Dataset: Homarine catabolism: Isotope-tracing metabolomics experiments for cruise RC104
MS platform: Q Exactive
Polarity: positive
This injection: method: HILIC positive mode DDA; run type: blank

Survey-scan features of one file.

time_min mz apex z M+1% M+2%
1.72 356.191 1.6e4 - - -
1.72 208.154 1.5e4 - - -
1.72 200.164 1.5e4 - - -
1.72 149.117 1.5e4 - - -
1.72 406.222 1.5e4 - - -
1.72 356.243 1.3e4 - - -
1.72 362.196 1.3e4 - - -
1.72 362.232 1.3e4 - - -
1.72 612.322 1.2e4 - - -
1.72 380.279 1.2e4 - - -
1.72 352.212 1.1e4 - - -
1.72 336.180 1.0e4 - - -
1.72 436.254 9.7e3 - - -
1.72 137.096 8.2e3 - - -
1.75 309.173 2.3e4 - - -
1.75 364.212 1.9e4 - - -
1.75 382.207 1.9e4 - - -
1.75 280.175 1.8e4 - - -
1.75 246.243 1.5e4 - - -
1.75 216.196 1.4e4 - - -
1.75 478.228 1.3e4 - - -
1.75 311.170 1.3e4 - - -
1.75 494.259 1.3e4 - - -
1.75 350.232 1.1e4 - - -
1.75 396.238 1.1e4 - - -
1.75 315.159 1.1e4 - - -
1.75 329.174 9.6e3 - - -
1.77 436.218 2.4e4 - - -
1.77 246.170 1.8e4 - - -
1.77 506.259 1.6e4 - - -
1.77 292.175 1.5e4 - - -
1.77 340.212 1.3e4 - - -
1.77 169.122 1.3e4 - - -
1.77 288.217 1.2e4 - - -
1.77 340.233 1.2e4 - - -
1.77 466.228 1.1e4 - - -
1.77 552.265 1.1e4 - - -
1.77 227.128 8.9e3 - - -
1.77 195.138 8.5e3 - - -
1.77 154.086 7.3e3 - - -
1.80 424.184 2.7e4 - - -
1.80 238.201 1.7e4 - - -
1.80 350.196 1.4e4 - - -
1.80 378.263 1.4e4 - - -
1.80 169.086 1.2e4 - - -
1.80 117.091 1.2e4 - - -
1.80 165.091 1.1e4 - - -
1.80 352.248 1.0e4 - - -
1.80 314.196 8.9e3 - - -
1.82 291.143 2.9e4 - - -
1.82 336.201 1.7e4 - - -
1.82 103.076 1.6e4 - - -
1.82 274.201 1.4e4 - - -
1.82 462.272 1.3e4 - - -
1.82 343.136 1.2e4 - - -
1.82 322.176 1.2e4 - - -
1.82 524.234 1.2e4 - - -
1.82 390.176 1.2e4 - - -
1.82 223.154 1.1e4 - - -
1.82 476.306 1.1e4 - - -
1.82 480.244 1.0e4 - - -
1.82 298.222 9.8e3 - - -
1.82 252.144 9.7e3 - - -
1.82 372.259 9.0e3 - - -
1.82 212.074 8.5e3 - - -
1.84 374.220 2.7e4 - - -
1.84 418.246 2.2e4 - - -
1.84 328.259 1.1e4 - - -
1.84 191.031 1.1e4 - - -
1.84 211.133 1.1e4 - - -
1.87 354.212 3.7e4 - - -
1.87 327.201 3.0e4 - - -
1.87 312.201 2.6e4 - - -
1.87 532.296 2.4e4 - - -
1.87 294.154 2.1e4 - - -
1.87 454.228 1.7e4 - - -
1.87 123.117 1.1e4 - - -
1.87 418.207 1.1e4 - - -
1.87 318.191 9.9e3 - - -
1.87 141.091 9.8e3 - - -
1.89 326.181 2.7e4 - - -
1.89 482.259 2.5e4 - - -
1.89 371.183 1.4e4 - - -
1.89 152.107 1.3e4 - - -
1.89 330.195 1.2e4 - - -
1.89 229.143 9.8e3 - - -
1.89 332.206 8.8e3 - - -
1.91 187.144 3.6e4 - - -
1.91 295.157 2.6e4 - - -
1.91 123.080 1.3e4 - - -
1.91 205.107 1.3e4 - - -
1.91 215.089 1.1e4 - - -
1.94 380.158 1.9e4 - - -
1.94 328.233 1.7e4 - - -
1.94 124.112 1.2e4 - - -
1.94 179.128 1.1e4 - - -
1.94 196.154 1.0e4 - - -
1.94 318.227 9.2e3 - - -
1.94 118.032 8.9e3 - - -
1.94 176.143 8.8e3 - - -
1.94 346.186 8.2e3 - - -
1.94 129.102 7.7e3 - - -
1.96 109.101 3.4e4 - - -
1.96 223.117 2.5e4 - - -
1.96 143.107 1.7e4 - - -
1.96 231.006 1.5e4 - - -
1.96 217.191 1.5e4 - - -
1.96 378.212 1.3e4 - - -
1.96 268.175 1.2e4 - - -
1.96 128.071 1.1e4 - - -
1.96 171.138 1.0e4 - - -
1.96 112.062 8.3e3 - - -
1.99 252.990 2.7e4 - - -
1.99 440.212 1.3e4 - - -
1.99 596.291 1.1e4 - - -
1.99 180.175 1.1e4 - - -
1.99 139.112 1.1e4 - - -
1.99 229.155 1.0e4 - - -
1.99 276.180 9.7e3 - - -
2.01 376.196 3.7e4 - - -
2.01 251.131 3.4e4 - - -
2.01 233.005 1.9e4 - - -
2.01 111.081 1.3e4 - - -
2.01 85.065 1.0e4 - - -
2.01 708.511 7.2e3 - - -
2.04 185.117 3.0e4 - - -
2.04 348.165 2.4e4 - - -
2.04 197.117 7.1e3 - - -
2.06 95.050 2.5e4 - - -
2.06 442.228 1.9e4 - - -
2.06 186.149 1.5e4 - - -
2.06 229.191 1.2e4 - - -
2.06 191.091 1.2e4 - - -
2.06 624.322 9.2e3 - - -
2.06 143.070 8.9e3 - - -
2.09 334.186 3.6e4 - - -
2.09 153.091 1.6e4 - - -
2.09 220.154 1.4e4 - - -
2.09 319.054 9.1e3 - - -
2.11 152.128 3.2e4 - - -
2.11 288.180 1.4e4 - - -
2.11 93.070 1.3e4 - - -
2.11 240.144 1.2e4 - - -
2.11 526.337 1.2e4 - - -
2.11 271.117 1.2e4 - - -
2.11 189.094 1.1e4 - - -
2.11 75.056 9.7e3 - - -
2.11 165.139 9.1e3 - - -
2.11 161.063 7.6e3 - - -
2.11 145.985 6.8e3 - - -
2.14 107.071 2.8e4 - - -
2.14 566.427 2.0e4 - - -
2.14 145.133 1.8e4 - - -
2.14 159.149 1.7e4 - - -
2.14 409.221 1.6e4 - - -
2.14 533.325 1.2e4 - - -
2.16 284.206 3.7e4 - - -
2.16 246.206 3.2e4 - - -
2.16 194.419 1.9e4 - - -
2.16 276.066 1.9e4 - - -
2.16 160.133 1.8e4 - - -
2.16 123.080 1.7e4 - - -
2.16 213.146 1.6e4 - - -
2.16 362.181 1.4e4 - - -
2.16 364.163 1.2e4 - - -
2.16 141.138 1.1e4 - - -
2.16 207.105 1.1e4 - - -
2.16 384.274 1.0e4 - - -
2.16 371.326 9.7e3 - - -
2.16 286.165 8.7e3 - - -
2.16 337.968 8.5e3 - - -
2.18 282.154 3.6e4 - - -
2.18 422.201 3.6e4 - - -
2.18 157.133 2.7e4 - - -
2.18 275.233 2.5e4 - - -
2.18 155.118 2.1e4 - - -
2.18 294.017 2.1e4 - - -
2.18 159.113 2.0e4 - - -
2.18 195.829 1.8e4 - - -
2.18 470.370 1.5e4 - - -
2.18 265.164 1.3e4 - - -
2.18 140.107 1.1e4 - - -
2.18 430.228 9.9e3 - - -
2.18 358.233 8.6e3 - - -
2.21 394.170 2.7e4 - - -
2.21 107.086 2.0e4 - - -
2.21 158.092 1.7e4 - - -
2.21 315.264 1.6e4 - - -
2.21 306.191 1.6e4 - - -
2.21 454.347 1.5e4 - - -
2.21 147.113 1.4e4 - - -
2.21 125.096 1.3e4 - - -
2.21 229.199 1.1e4 - - -
2.21 258.279 1.0e4 - - -
2.21 110.097 1.0e4 - - -
2.21 262.144 9.2e3 - - -
2.21 116.107 9.0e3 - - -
2.21 195.088 7.7e3 - - -
2.23 191.139 1.3e4 - - -
2.23 216.096 1.1e4 - - -
2.23 264.114 9.4e3 - - -
2.23 88.113 7.7e3 - - -
2.25 283.138 3.1e4 - - -
2.25 185.128 1.4e4 - - -
2.25 178.115 1.3e4 - - -
2.25 243.123 1.1e4 - - -
2.25 99.056 1.0e4 - - -
2.25 299.142 9.3e3 - - -
2.25 175.116 8.1e3 - - -
2.25 109.076 7.5e3 - - -
2.25 136.062 7.2e3 - - -
2.28 198.112 1.3e4 - - -
2.28 168.102 1.0e4 - - -
2.28 184.181 9.6e3 - - -
2.30 329.120 2.8e4 - - -
2.30 386.202 2.1e4 - - -
2.30 190.964 1.5e4 - - -
2.30 110.072 1.2e4 - - -
2.30 234.170 1.1e4 - - -
2.30 216.990 7.8e3 - - -
2.33 126.055 2.7e4 - - -
2.33 407.311 1.4e4 - - -
2.33 398.290 1.2e4 - - -
2.35 298.139 2.7e4 - - -
2.35 446.259 2.5e4 - - -
2.35 343.197 2.0e4 - - -
2.35 188.966 1.3e4 - - -
2.35 339.165 1.1e4 - - -
2.35 213.076 9.6e3 - - -
2.37 392.243 3.5e4 - - -
2.37 288.144 3.4e4 - - -
2.37 129.102 2.9e4 - - -
2.37 158.117 2.3e4 - - -
2.37 173.117 2.2e4 - - -
2.37 236.185 1.6e4 - - -
2.37 109.065 1.5e4 - - -
2.37 201.112 1.4e4 - - -
2.37 243.086 1.4e4 - - -
2.37 406.222 1.4e4 - - -
2.37 350.181 1.3e4 - - -
2.37 143.118 1.3e4 - - -
2.37 171.101 1.3e4 - - -
2.37 165.139 9.7e3 - - -
2.40 478.316 3.8e4 - - -
2.40 184.170 3.6e4 - - -
2.40 362.253 3.6e4 - - -
2.40 365.195 3.5e4 - - -
2.40 124.076 3.5e4 - - -
2.40 310.149 3.4e4 - - -
2.40 382.170 3.4e4 - - -
2.40 370.170 3.3e4 - - -
2.40 211.144 3.3e4 - - -
2.40 275.112 3.2e4 - - -
2.40 258.170 3.1e4 - - -
2.40 269.099 2.9e4 - - -
2.40 97.065 2.7e4 - - -
2.40 139.050 2.7e4 - - -
2.40 366.227 2.7e4 - - -
2.40 91.055 2.6e4 - - -
2.40 153.054 2.6e4 - - -
2.40 384.238 2.5e4 - - -
2.40 290.207 2.5e4 - - -
2.40 180.102 2.4e4 - - -
2.40 412.269 2.3e4 - - -
2.40 88.040 2.3e4 - - -
2.40 272.233 2.3e4 - - -
2.40 370.258 2.1e4 - - -
2.40 334.222 2.1e4 - - -
2.40 285.228 2.1e4 - - -
2.40 306.154 2.1e4 - - -
2.40 172.097 2.0e4 - - -
2.40 382.222 2.0e4 - - -
2.40 219.122 2.0e4 - - -
2.40 222.133 2.0e4 - - -
2.40 228.159 1.9e4 - - -
2.40 125.060 1.9e4 - - -
2.40 398.253 1.9e4 - - -
2.40 149.096 1.8e4 - - -
2.40 141.091 1.8e4 - - -
2.40 126.091 1.8e4 - - -
2.40 450.269 1.8e4 - - -
2.40 364.211 1.7e4 - - -
2.40 434.253 1.7e4 - - -
2.40 274.165 1.7e4 - - -
2.40 422.253 1.7e4 - - -
2.40 264.180 1.6e4 - - -
2.40 272.197 1.6e4 - - -
2.40 315.300 1.5e4 - - -
2.40 218.139 1.5e4 - - -
2.40 127.087 1.5e4 - - -
2.40 216.123 1.4e4 - - -
2.40 212.128 1.4e4 - - -
2.40 304.175 1.4e4 - - -
2.40 171.065 1.4e4 - - -
2.40 428.264 1.4e4 - - -
2.40 303.159 1.4e4 - - -
2.40 368.191 1.4e4 - - -
2.40 302.159 1.4e4 - - -
2.40 342.212 1.4e4 - - -
2.40 176.128 1.3e4 - - -
2.40 209.128 1.3e4 - - -
2.40 146.117 1.3e4 - - -
2.40 114.055 1.2e4 - - -
2.40 185.081 1.1e4 - - -
2.40 318.154 1.1e4 - - -
2.40 149.071 1.0e4 - - -
2.41 256.165 3.8e4 - - -
2.41 354.175 3.6e4 - - -
2.41 244.154 3.6e4 - - -
2.41 169.086 3.4e4 - - -
2.41 296.170 3.4e4 - - -
2.41 234.133 3.2e4 - - -
2.41 160.097 3.1e4 - - -
2.41 278.159 3.1e4 - - -
2.41 83.050 3.1e4 - - -
2.41 186.112 3.0e4 - - -
2.41 285.200 2.9e4 - - -
2.41 272.170 2.8e4 - - -
2.41 254.159 2.7e4 - - -
2.41 211.108 2.6e4 - - -
2.41 152.070 2.6e4 - - -
2.41 144.102 2.5e4 - - -
2.41 128.107 2.5e4 - - -
2.41 123.081 2.5e4 - - -
2.41 187.096 2.4e4 - - -
2.41 208.108 2.2e4 - - -
2.41 156.102 2.1e4 - - -
2.41 386.253 2.1e4 - - -
2.41 200.128 2.1e4 - - -
2.41 105.070 2.0e4 - - -
2.41 166.086 2.0e4 - - -
2.41 243.170 2.0e4 - - -
2.41 182.117 1.9e4 - - -
2.41 193.133 1.9e4 - - -
2.41 450.248 1.9e4 - - -
2.41 147.013 1.8e4 - - -
2.41 380.206 1.5e4 - - -
2.41 113.060 1.5e4 - - -
2.41 214.144 1.5e4 - - -
2.41 112.076 1.4e4 - - -
2.41 145.097 1.4e4 - - -
2.41 158.081 1.4e4 - - -
2.41 410.253 1.4e4 - - -
2.41 230.138 1.3e4 - - -
2.41 228.123 1.3e4 - - -
2.41 139.075 1.2e4 - - -
2.41 226.144 1.1e4 - - -
2.41 98.060 9.9e3 - - -
2.41 210.112 8.4e3 - - -
2.41 370.207 8.3e3 - - -
2.43 188.139 3.4e4 - - -
2.43 246.133 2.6e4 - - -
2.43 154.086 2.2e4 - - -
2.43 148.097 2.0e4 - - -
2.43 60.045 1.4e4 - - -
2.45 142.086 1.9e4 - - -
2.45 102.034 1.6e4 - - -
2.45 111.039 1.0e4 - - -
2.45 213.094 9.1e3 - - -
2.48 180.044 2.7e4 - - -
2.48 141.051 1.3e4 - - -
2.50 184.889 1.5e4 - - -
2.50 129.139 1.1e4 - - -
2.50 258.181 1.1e4 - - -
2.53 168.946 1.0e4 - - -
2.55 99.092 9.8e3 - - -
2.55 237.196 5.8e3 - - -
2.55 213.139 4.7e3 - - -
2.57 242.222 3.0e4 - - -
2.57 385.146 1.3e4 - - -
2.57 87.045 1.0e4 - - -
2.57 162.984 6.9e3 - - -
2.57 82.865 6.6e3 - - -
2.57 232.937 6.2e3 - - -
2.60 165.068 6.5e3 - - -
2.60 301.104 5.4e3 - - -
2.62 175.096 2.4e4 - - -
2.62 137.984 1.1e4 - - -
2.62 215.089 1.0e4 - - -
2.62 106.972 1.0e4 - - -
2.62 198.112 7.4e3 - - -
2.62 234.918 6.9e3 - - -
2.62 140.021 6.7e3 - - -
2.62 212.164 5.6e3 - - -
2.62 240.170 5.0e3 - - -
2.65 155.081 1.9e4 - - -
2.65 212.033 1.0e4 - - -
2.65 225.029 6.3e3 - - -
2.65 332.862 5.9e3 - - -
2.65 253.128 5.8e3 - - -
2.65 278.202 5.6e3 - - -
2.65 166.975 5.5e3 - - -
2.67 147.959 1.3e4 - - -
2.67 225.160 1.1e4 - - -
2.67 214.155 7.5e3 - - -
2.67 202.216 6.4e3 - - -
2.67 279.081 5.5e3 - - -
2.67 245.095 5.4e3 - - -
2.67 184.920 4.9e3 - - -
2.69 89.071 2.8e4 - - -
